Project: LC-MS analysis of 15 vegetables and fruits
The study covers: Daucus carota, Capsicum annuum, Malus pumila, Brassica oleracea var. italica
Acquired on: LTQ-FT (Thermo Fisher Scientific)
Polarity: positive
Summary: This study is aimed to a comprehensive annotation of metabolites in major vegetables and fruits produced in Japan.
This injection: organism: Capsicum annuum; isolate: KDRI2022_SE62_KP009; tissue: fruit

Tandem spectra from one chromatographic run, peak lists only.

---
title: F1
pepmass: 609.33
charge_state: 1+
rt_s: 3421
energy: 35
peaks:
  591.27: 100
  581.15: 12
  565.32: 62
  563.33: 20
  554.99: 11
  536.97: 11
  529.49: 11
  523.43: 15
  488.04: 13
  447.23: 42
  442.75: 11
  429.17: 20
  417.95: 9
  395.55: 10
  392.06: 14
  385.20: 16
  382.07: 13
  365.35: 13
  345.61: 21
  344.96: 11
  337.45: 17
  313.47: 10
  305.40: 21
  301.13: 17
  298.92: 11
  243.39: 12
  227.27: 11
  217.11: 10

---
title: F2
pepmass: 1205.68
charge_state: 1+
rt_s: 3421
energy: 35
peaks:
  1186.86: 100
  1168.73: 46
  1161.41: 22
  1057.84: 36
  989.84: 19
  935.74: 68
  736.53: 45
  608.19: 38

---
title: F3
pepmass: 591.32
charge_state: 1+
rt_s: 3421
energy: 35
peaks:
  574.50: 16
  573.44: 100
  572.83: 13
  555.23: 17
  537.36: 16
  445.39: 36
  444.60: 13
  441.10: 15
  429.33: 59
  427.17: 35
  411.22: 81
  409.24: 40
  393.28: 54
  375.38: 17
  373.31: 12
  365.23: 33
  363.37: 13
  335.37: 17
  301.36: 13
  283.14: 76
  279.51: 20
  265.29: 17
  255.36: 23
  241.16: 25
  227.25: 32
  223.17: 23
  203.08: 15
  185.11: 15

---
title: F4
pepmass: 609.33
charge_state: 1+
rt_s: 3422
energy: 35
peaks:
  594.08: 27
  592.28: 100
  580.53: 4
  577.50: 4
  574.29: 9
  567.41: 11
  522.04: 5
  481.52: 4
  459.29: 3
  448.02: 10
  446.47: 17
  444.24: 37
  430.46: 12
  429.74: 8
  417.11: 5
  380.04: 15
  346.61: 8
  299.33: 4
  284.47: 8
  265.26: 5
  263.30: 4
  228.09: 7
  210.10: 7
  209.20: 3
  192.50: 5

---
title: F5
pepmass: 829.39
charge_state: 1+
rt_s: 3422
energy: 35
peaks:
  812.68: 2
  811.46: 24
  797.38: 6
  783.83: 5
  754.26: 2
  723.43: 76
  703.42: 4
  683.96: 3
  645.76: 3
  506.41: 2
  501.22: 6
  483.68: 4
  483.07: 5
  474.39: 55
  473.77: 15
  457.40: 2
  456.44: 3
  446.11: 5
  439.43: 4
  356.14: 29
  354.97: 4
  338.20: 18
  310.11: 6
  294.24: 2
  293.15: 38
  283.28: 2
  264.91: 3
  250.19: 100

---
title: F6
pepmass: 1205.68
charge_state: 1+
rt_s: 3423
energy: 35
peaks:
  1043.32: 36
  989.27: 100
  939.34: 19
  877.15: 84

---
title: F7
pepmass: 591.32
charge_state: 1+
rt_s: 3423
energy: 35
peaks:
  582.00: 19
  573.36: 90
  554.96: 21
  537.33: 23
  531.34: 17
  445.36: 28
  429.30: 72
  411.31: 31
  393.07: 32
  367.26: 15
  365.37: 47
  347.22: 16
  337.17: 15
  313.51: 21
  309.49: 21
  299.14: 51
  283.24: 100
  281.33: 16
  265.13: 15
  263.22: 16
  261.33: 25
  255.28: 39
  253.13: 23
  237.16: 24
  227.29: 37
  214.99: 19
  186.10: 16
  185.05: 23

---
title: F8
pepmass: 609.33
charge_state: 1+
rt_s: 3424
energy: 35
peaks:
  609.61: 7
  592.30: 100
  566.39: 9
  560.38: 21
  549.40: 14
  540.31: 11
  539.22: 7
  453.41: 6
  448.05: 6
  446.56: 13
  430.20: 20
  412.85: 5
  380.06: 17
  326.31: 14
  314.42: 6
  305.27: 13
  301.04: 14
  268.47: 6
  238.16: 5
  216.93: 5

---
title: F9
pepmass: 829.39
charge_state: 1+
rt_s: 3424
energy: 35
peaks:
  811.46: 33
  797.33: 8
  783.25: 3
  767.70: 6
  728.56: 2
  723.42: 72
  716.30: 4
  714.50: 4
  705.52: 2
  648.01: 5
  618.89: 3
  602.26: 5
  501.40: 8
  500.22: 4
  499.16: 2
  474.14: 66
  429.29: 3
  356.17: 33
  355.09: 6
  344.25: 2
  338.11: 10
  317.13: 3
  310.18: 15
  309.34: 6
  293.12: 30
  262.10: 3
  250.11: 100
  234.88: 2

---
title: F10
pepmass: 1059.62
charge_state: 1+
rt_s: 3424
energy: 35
peaks:
  1042.48: 26
  1027.79: 10
  739.30: 100
  513.01: 26

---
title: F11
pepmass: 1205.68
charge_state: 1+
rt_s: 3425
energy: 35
peaks:
  1205.95: 100

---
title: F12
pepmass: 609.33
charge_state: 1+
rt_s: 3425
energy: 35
peaks:
  592.86: 21
  592.08: 100
  566.29: 7
  560.53: 5
  518.46: 6
  515.46: 19
  448.26: 10
  441.46: 9
  434.41: 5
  430.47: 9
  402.67: 8
  394.02: 8
  305.17: 4
  292.26: 10
  291.24: 12
  289.95: 10
  271.38: 24
  171.07: 3

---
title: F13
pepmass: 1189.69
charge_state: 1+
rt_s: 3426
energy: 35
peaks:
  1158.54: 100
  1146.19: 94
  733.70: 22

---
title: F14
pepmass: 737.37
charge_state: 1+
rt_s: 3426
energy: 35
peaks:
  721.00: 55
  719.24: 47
  718.37: 100
  709.32: 17
  700.61: 23
  683.50: 18
  654.01: 22
  575.43: 78
  573.29: 36
  554.62: 42
  539.46: 34
  429.41: 35
  411.30: 43
  409.48: 29
  393.41: 26
  379.47: 19
  365.37: 28
  347.34: 21
  301.26: 21
  289.47: 34
  285.26: 17
  283.34: 32
  271.06: 17
  265.09: 20
  257.18: 36
  253.42: 20
  251.36: 20
  225.16: 31

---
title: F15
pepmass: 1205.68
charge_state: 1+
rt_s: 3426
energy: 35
peaks:
  1206.02: 100
  1162.53: 81
  917.81: 58
  849.98: 35
  685.03: 18
  653.60: 33

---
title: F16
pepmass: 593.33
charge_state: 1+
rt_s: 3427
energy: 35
peaks:
  575.47: 71
  557.16: 42
  548.19: 22
  447.33: 21
  431.23: 91
  430.08: 25
  427.34: 19
  413.24: 100
  409.06: 26
  395.36: 83
  391.43: 28
  359.82: 25
  336.16: 30
  321.12: 54
  315.27: 22
  308.25: 22
  299.10: 28
  285.26: 62
  281.34: 42
  273.06: 30
  251.16: 25
  229.13: 38
  227.37: 56
  223.05: 21
  213.24: 25
  211.08: 20
  203.12: 30
  183.30: 32

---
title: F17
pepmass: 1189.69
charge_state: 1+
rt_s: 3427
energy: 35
peaks:
  1146.55: 100
  873.39: 63
  680.03: 49
  654.73: 79

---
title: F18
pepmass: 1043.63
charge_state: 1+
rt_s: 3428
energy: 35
peaks:
  1043.41: 77
  1007.48: 42
  999.32: 100
  762.63: 29

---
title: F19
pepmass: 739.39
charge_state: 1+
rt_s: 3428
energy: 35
peaks:
  721.32: 100
  713.64: 40
  696.22: 23
  578.37: 73
  577.44: 58
  560.57: 43
  559.91: 63
  542.58: 23
  541.48: 41
  530.45: 35
  515.87: 62
  474.66: 29
  438.19: 20
  435.17: 43
  431.63: 29
  426.98: 36
  415.43: 26
  378.27: 20
  353.27: 27
  352.17: 28
  351.38: 74
  293.20: 28
  289.37: 38
  286.19: 35
  279.18: 24
  265.37: 26
  250.97: 38
  240.39: 20

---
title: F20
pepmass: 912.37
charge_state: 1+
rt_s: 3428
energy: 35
peaks:
  880.25: 100
  789.33: 15
  765.67: 6
  757.42: 30
  626.11: 19
  614.75: 8
  613.42: 12
  595.98: 3
  594.26: 7
  460.07: 9
  448.22: 6
  441.48: 5

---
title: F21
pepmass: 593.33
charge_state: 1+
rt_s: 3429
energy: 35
peaks:
  575.50: 87
  565.42: 39
  559.41: 12
  557.06: 41
  549.42: 16
  513.22: 14
  431.30: 100
  413.08: 44
  410.97: 29
  395.26: 74
  377.48: 13
  357.34: 24
  355.51: 14
  336.03: 30
  334.90: 32
  311.26: 28
  309.41: 14
  297.06: 22
  285.27: 83
  283.40: 28
  281.31: 18
  271.40: 30
  257.23: 19
  255.22: 13
  228.23: 17
  203.07: 24
  199.14: 33
  186.89: 13

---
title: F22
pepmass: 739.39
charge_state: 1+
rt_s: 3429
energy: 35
peaks:
  721.19: 36
  720.58: 63
  707.18: 35
  684.70: 47
  593.69: 37
  592.58: 36
  591.49: 52
  577.63: 34
  576.90: 86
  576.18: 33
  559.14: 85
  507.76: 52
  487.60: 43
  431.43: 38
  413.28: 55
  388.04: 28
  385.65: 33
  319.51: 40
  307.41: 39
  287.06: 40
  285.13: 67
  277.24: 32
  270.55: 51
  263.10: 78
  253.16: 100
  240.41: 38
  229.43: 36
  220.18: 41

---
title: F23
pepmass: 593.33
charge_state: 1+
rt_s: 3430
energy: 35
peaks:
  579.25: 22
  576.34: 100
  562.42: 20
  558.42: 38
  550.38: 10
  536.54: 25
  534.18: 20
  470.43: 36
  432.19: 58
  430.37: 24
  429.09: 9
  396.04: 27
  382.21: 20
  377.32: 7
  353.94: 44
  341.29: 18
  337.29: 76
  334.30: 25
  294.44: 18
  292.07: 10
  267.23: 34
  255.29: 8
  254.04: 7
  206.35: 31
  201.19: 26
  196.26: 9
  174.74: 25
  165.98: 19

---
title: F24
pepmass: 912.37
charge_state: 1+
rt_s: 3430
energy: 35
peaks:
  894.45: 2
  880.32: 100
  875.19: 1
  862.34: 3
  836.33: 1
  789.22: 5
  757.36: 6
  645.38: 3
  626.23: 10
  624.09: 3
  614.29: 8
  613.20: 14
  594.17: 10
  592.28: 3
  582.30: 2
  576.36: 1
  540.29: 3
  460.26: 5
  433.19: 2
  299.32: 1

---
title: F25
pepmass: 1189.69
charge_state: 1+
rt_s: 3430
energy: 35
peaks:
  881.59: 39
  863.48: 100
  650.86: 56
  510.48: 43

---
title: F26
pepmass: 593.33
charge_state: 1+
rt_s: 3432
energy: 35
peaks:
  575.30: 50
  557.18: 37
  539.36: 17
  431.22: 65
  413.22: 50
  395.18: 100
  377.25: 23
  367.17: 19
  351.20: 11
  349.27: 12
  336.13: 11
  335.31: 14
  333.31: 11
  321.37: 16
  317.21: 13
  309.50: 11
  285.26: 48
  283.15: 22
  281.18: 14
  267.14: 18
  265.21: 19
  257.19: 17
  255.09: 20
  229.20: 14
  225.12: 15
  223.17: 19
  201.10: 12
  173.10: 11

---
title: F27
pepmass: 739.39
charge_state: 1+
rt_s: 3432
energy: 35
peaks:
  731.14: 50
  721.85: 32
  703.27: 20
  702.45: 100
  696.25: 15
  695.07: 20
  694.22: 31
  592.78: 49
  577.35: 33
  576.37: 17
  575.22: 14
  574.59: 22
  527.46: 25
  503.21: 20
  447.28: 31
  430.38: 37
  412.46: 18
  395.31: 42
  377.54: 20
  329.18: 22
  311.42: 36
  307.23: 34
  295.42: 28
  286.24: 25
  279.31: 16
  264.98: 26
  229.33: 16
  227.20: 14

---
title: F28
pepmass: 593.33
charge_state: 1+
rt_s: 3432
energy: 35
peaks:
  576.54: 12
  575.91: 15
  567.37: 20
  566.60: 13
  558.71: 9
  558.02: 16
  535.72: 18
  502.21: 15
  453.09: 31
  442.15: 29
  432.26: 37
  430.36: 15
  414.15: 7
  370.02: 7
  353.13: 6
  337.22: 100
  334.90: 7
  327.19: 5
  309.53: 40
  253.39: 16
  241.15: 12
  175.22: 17
  173.06: 10

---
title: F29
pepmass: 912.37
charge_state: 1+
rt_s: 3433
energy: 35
peaks:
  894.34: 2
  880.25: 100
  862.27: 2
  836.34: 1
  789.33: 6
  757.29: 8
  645.27: 3
  626.20: 8
  624.14: 3
  614.18: 6
  613.21: 12
  594.29: 7
  592.14: 3
  582.19: 1
  576.33: 1
  566.37: 2
  540.26: 4
  460.23: 5
  299.23: 1

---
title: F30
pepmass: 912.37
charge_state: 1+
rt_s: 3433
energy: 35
peaks:
  895.48: 3
  894.44: 3
  881.25: 100
  880.27: 84
  863.28: 3
  862.31: 3
  790.19: 6
  789.23: 5
  758.32: 3
  757.28: 6
  646.13: 3
  645.19: 3
  627.22: 4
  626.23: 12
  624.11: 3
  615.29: 7
  614.21: 17
  613.28: 10
  595.31: 5
  594.28: 11
  593.49: 4
  592.15: 3
  582.23: 2
  566.26: 2
  540.14: 4
  461.11: 3
  460.19: 3
  433.15: 2

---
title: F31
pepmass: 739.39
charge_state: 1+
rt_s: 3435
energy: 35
peaks:
  724.24: 25
  722.19: 18
  721.47: 57
  720.63: 68
  711.55: 18
  694.27: 27
  653.33: 23
  632.44: 22
  505.25: 18
  494.29: 47
  488.46: 23
  472.29: 25
  468.48: 20
  449.28: 22
  448.32: 23
  431.96: 100
  415.39: 23
  413.09: 26
  395.42: 21
  377.06: 16
  375.22: 18
  373.15: 18
  310.40: 20
  305.37: 32
  302.99: 24
  281.68: 39
  275.02: 25
  245.30: 20

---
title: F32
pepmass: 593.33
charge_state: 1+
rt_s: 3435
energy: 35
peaks:
  579.01: 16
  576.28: 100
  535.54: 16
  523.43: 29
  505.77: 39
  499.49: 14
  498.18: 67
  469.54: 10
  451.20: 42
  432.13: 84
  430.21: 47
  413.11: 11
  412.46: 29
  390.19: 15
  386.46: 69
  337.19: 43
  336.29: 78
  335.13: 41
  309.42: 17
  308.09: 26
  285.37: 22
  279.30: 25
  248.39: 13
  244.17: 16
  209.25: 43

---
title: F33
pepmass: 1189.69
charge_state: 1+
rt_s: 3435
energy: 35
peaks:
  1157.65: 100
  1128.86: 50
  1036.30: 90

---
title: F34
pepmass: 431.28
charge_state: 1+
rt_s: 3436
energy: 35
peaks:
  413.41: 100
  412.64: 17
  395.18: 35
  377.23: 19
  369.24: 21
  327.14: 9
  313.23: 18
  301.19: 9
  295.25: 11
  285.20: 81
  283.13: 25
  281.13: 11
  267.30: 16
  265.23: 12
  257.18: 20
  255.21: 12
  253.06: 12
  201.09: 10
  196.95: 10
  189.05: 10
  187.10: 10
  185.08: 13
  173.20: 12
  169.04: 10
  163.01: 10
  158.98: 14
  135.11: 9
  133.03: 9

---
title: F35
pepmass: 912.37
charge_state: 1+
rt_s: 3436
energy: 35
peaks:
  895.53: 2
  894.44: 2
  881.29: 63
  880.26: 100
  863.31: 2
  862.31: 3
  790.37: 2
  789.21: 6
  758.36: 4
  757.25: 7
  646.29: 2
  645.26: 4
  627.29: 4
  626.22: 8
  624.02: 3
  615.34: 3
  614.22: 12
  613.20: 11
  595.21: 4
  594.18: 9
  592.28: 3
  582.17: 2
  567.30: 1
  566.20: 3
  541.15: 2
  540.20: 4
  460.21: 3
  299.12: 1

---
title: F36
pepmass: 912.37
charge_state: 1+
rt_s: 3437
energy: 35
peaks:
  895.44: 3
  894.47: 3
  881.26: 88
  880.26: 100
  863.36: 3
  862.32: 4
  790.23: 4
  789.22: 6
  758.33: 5
  757.22: 9
  646.18: 2
  645.14: 6
  627.29: 5
  626.16: 13
  625.20: 2
  624.26: 3
  615.20: 3
  614.24: 18
  613.26: 12
  595.38: 6
  594.27: 12
  592.19: 3
  582.24: 2
  566.28: 3
  541.26: 2
  540.23: 4
  461.31: 2
  460.29: 4

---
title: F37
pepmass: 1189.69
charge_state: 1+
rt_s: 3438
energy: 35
peaks:
  1190.07: 100
  1157.15: 30
  1057.80: 58
  1025.40: 29
  553.86: 34
  449.32: 64
  444.37: 42

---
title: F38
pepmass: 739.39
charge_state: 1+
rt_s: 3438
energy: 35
peaks:
  739.73: 24
  723.25: 48
  722.25: 27
  721.28: 91
  688.26: 28
  619.43: 30
  594.57: 77
  593.26: 68
  560.39: 47
  559.76: 42
  524.18: 31
  453.32: 34
  450.36: 19
  449.38: 20
  448.56: 38
  440.95: 44
  420.41: 20
  414.34: 37
  413.40: 92
  412.35: 28
  397.98: 40
  324.23: 100
  313.36: 20
  285.47: 19
  284.84: 24
  283.31: 31
  247.17: 36
  238.91: 32

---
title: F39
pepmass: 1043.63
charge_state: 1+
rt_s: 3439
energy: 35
peaks:
  862.90: 100
  621.67: 39
  469.37: 40

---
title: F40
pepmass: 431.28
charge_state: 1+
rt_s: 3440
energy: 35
peaks:
  424.04: 22
  413.80: 33
  413.20: 100
  411.16: 16
  404.42: 43
  403.20: 33
  377.12: 22
  373.34: 16
  365.39: 19
  355.48: 16
  343.07: 30
  339.34: 36
  335.16: 22
  329.20: 20
  320.91: 19
  313.22: 51
  283.28: 39
  269.05: 27
  260.23: 17
  255.27: 27
  252.93: 16
  241.22: 16
  213.04: 21
  203.11: 17
  197.06: 36
  188.93: 17
  184.83: 16
  137.56: 29

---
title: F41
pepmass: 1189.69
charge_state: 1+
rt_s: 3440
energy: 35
peaks:
  1157.59: 9
  1078.25: 34
  1057.86: 28
  430.34: 100

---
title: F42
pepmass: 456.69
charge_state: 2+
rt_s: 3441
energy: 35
peaks:
  757.41: 1
  645.04: 4
  624.06: 3
  613.24: 9
  595.39: 2
  592.21: 2
  566.34: 3
  514.27: 1
  480.07: 1
  460.19: 4
  448.18: 5
  442.56: 2
  440.74: 100
  433.27: 2
  431.75: 2
  420.98: 1
  418.77: 1
  395.26: 10
  393.13: 2
  379.29: 6
  359.04: 1
  289.05: 2
  285.93: 1
  271.10: 2
  268.03: 7
  249.99: 1

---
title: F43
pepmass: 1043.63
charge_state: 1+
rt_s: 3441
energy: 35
peaks:
  1011.61: 25
  1000.30: 30
  845.73: 36
  561.45: 25
  387.35: 100
  359.11: 25

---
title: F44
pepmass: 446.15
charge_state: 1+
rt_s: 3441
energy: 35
peaks:
  446.50: 3
  428.32: 14
  427.41: 12
  411.30: 6
  410.59: 34
  392.96: 100
  391.59: 6
  375.02: 28
  374.37: 11
  371.91: 5
  361.17: 4
  357.10: 7
  355.33: 3
  308.00: 3
  299.90: 5
  299.17: 3
  283.35: 6
  266.36: 3
  257.43: 3
  253.06: 3
  249.07: 33
  248.43: 17
  238.39: 3
  230.91: 54
  213.06: 9
  212.34: 4
  148.66: 3
  126.98: 6

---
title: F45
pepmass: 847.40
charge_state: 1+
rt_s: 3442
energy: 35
peaks:
  829.28: 30
  811.39: 48
  741.39: 100
  734.40: 53
  723.33: 20
  666.20: 4
  648.40: 3
  637.30: 15
  628.27: 10
  619.23: 21
  602.34: 12
  601.73: 4
  560.29: 8
  531.17: 5
  519.12: 10
  501.23: 7
  500.09: 5
  483.42: 8
  474.20: 18
  417.26: 3
  413.25: 49
  385.14: 3
  374.22: 6
  355.14: 4
  300.18: 27
  293.15: 9
  291.08: 20
  268.28: 4

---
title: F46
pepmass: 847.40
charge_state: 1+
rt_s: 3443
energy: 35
peaks:
  830.38: 11
  829.35: 24
  812.35: 23
  811.36: 40
  742.27: 39
  741.30: 100
  735.36: 21
  734.26: 44
  724.46: 7
  723.37: 20
  637.20: 21
  628.33: 9
  620.28: 13
  619.25: 27
  603.15: 6
  602.09: 15
  560.23: 8
  519.12: 9
  501.21: 8
  483.30: 8
  474.14: 13
  414.27: 13
  413.19: 55
  385.20: 6
  374.30: 8
  300.11: 24
  293.17: 10
  291.20: 18

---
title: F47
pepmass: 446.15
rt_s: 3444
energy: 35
peaks:
  428.10: 8
  427.40: 3
  410.85: 50
  392.87: 100
  382.14: 1
  374.92: 31
  373.72: 2
  356.88: 7
  338.92: 2
  314.93: 1
  284.11: 4
  283.12: 2
  282.28: 1
  271.15: 2
  270.47: 1
  266.48: 1
  253.06: 2
  248.92: 51
  230.90: 52
  212.91: 8
  144.97: 1
  126.94: 4

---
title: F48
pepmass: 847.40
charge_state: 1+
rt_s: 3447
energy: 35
peaks:
  829.44: 25
  828.73: 5
  811.42: 49
  741.28: 100
  734.37: 51
  723.39: 26
  648.38: 4
  637.14: 21
  628.35: 10
  619.20: 27
  602.14: 19
  560.40: 8
  531.26: 6
  519.21: 8
  501.22: 8
  500.12: 7
  483.30: 9
  474.08: 13
  417.25: 4
  413.25: 43
  374.27: 6
  350.20: 6
  300.24: 22
  299.62: 4
  293.12: 9
  291.16: 17
  268.13: 9
  259.14: 5

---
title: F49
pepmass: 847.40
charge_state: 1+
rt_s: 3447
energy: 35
peaks:
  830.26: 18
  829.29: 27
  812.44: 24
  811.37: 34
  742.31: 40
  741.28: 100
  735.30: 20
  734.29: 43
  724.36: 8
  723.27: 15
  638.21: 12
  637.20: 26
  628.20: 7
  620.25: 11
  619.25: 27
  602.13: 15
  560.33: 9
  519.18: 11
  501.13: 9
  483.34: 11
  475.29: 7
  474.11: 16
  414.26: 10
  413.09: 51
  374.14: 7
  300.09: 29
  291.07: 20
  268.09: 8

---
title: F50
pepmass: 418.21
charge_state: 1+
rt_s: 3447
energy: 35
peaks:
  400.89: 6
  399.32: 4
  383.11: 25
  365.17: 23
  347.20: 13
  279.12: 5
  266.12: 4
  261.10: 13
  248.89: 11
  247.85: 4
  243.15: 15
  230.87: 22
  225.14: 6
  219.06: 2
  215.13: 2
  212.92: 3
  207.12: 3
  201.05: 3
  189.01: 3
  187.03: 2
  176.95: 3
  161.01: 3
  158.98: 5
  153.04: 4
  144.83: 7
  136.93: 3
  134.94: 100
  126.90: 6

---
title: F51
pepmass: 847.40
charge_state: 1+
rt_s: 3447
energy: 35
peaks:
  831.24: 13
  830.31: 40
  813.39: 19
  812.35: 50
  743.36: 28
  742.34: 100
  741.59: 34
  736.33: 14
  735.31: 51
  734.46: 13
  724.33: 18
  638.22: 15
  637.34: 11
  629.36: 7
  621.25: 8
  620.24: 25
  619.35: 7
  603.13: 14
  520.22: 8
  484.26: 7
  475.19: 8
  414.21: 31
  413.18: 29
  301.24: 13
  300.12: 16
  293.04: 12
  292.08: 9
  291.15: 15
